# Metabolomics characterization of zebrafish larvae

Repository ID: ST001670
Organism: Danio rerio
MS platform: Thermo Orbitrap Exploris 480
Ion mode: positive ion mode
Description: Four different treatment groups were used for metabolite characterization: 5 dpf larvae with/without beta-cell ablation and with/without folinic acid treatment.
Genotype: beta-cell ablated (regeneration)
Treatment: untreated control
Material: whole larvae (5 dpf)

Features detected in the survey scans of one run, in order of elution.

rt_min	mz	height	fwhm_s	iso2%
7.34	445.061	3.3e5	5	-
7.34	475.144	2.9e5	5	-
7.34	469.130	2.7e5	5	-
7.34	601.133	2.3e5	7	-
7.34	88.051	2.2e5	5	-
7.34	106.062	1.7e5	6	-
7.34	405.068	1.4e5	3	-
7.34	122.996	8.9e4	5	-
7.35	195.017	6.9e5	6	-
7.35	149.058	5.0e5	5	-
7.35	249.999	3.8e5	7	-
7.35	194.118	3.7e5	16	-
7.35	245.161	3.6e5	4	-
7.35	624.257	2.6e5	5	-
7.35	262.129	2.2e5	4	-
7.35	246.054	2.0e5	5	-
7.35	533.113	2.0e5	4	-
7.35	198.097	1.9e5	7	-
7.35	162.112	1.8e5	4	-
7.35	131.034	1.7e5	3	-
7.35	123.980	1.1e5	6	-
7.35	246.206	1.1e5	7	-
7.35	850.109	8.7e4	3	-
7.36	537.168	1.5e5	3	-
7.37	725.219	2.8e5	4	-
7.37	512.175	1.3e5	4	-
7.37	344.059	1.0e5	7	-
7.38	605.286	6.2e5	3	-
7.38	300.136	4.1e5	3	-
7.38	818.329	3.8e5	3	-
7.38	731.179	3.7e5	4	-
7.38	285.136	3.7e5	5	-
7.38	135.085	3.2e5	4	-
7.38	442.053	2.3e5	5	-
7.38	199.117	2.0e5	3	-
7.38	341.102	1.8e5	3	-
7.38	373.171	1.7e5	5	-
7.38	609.296	1.6e5	3	-
7.38	276.071	1.4e5	5	-
7.38	204.086	1.4e5	8	-
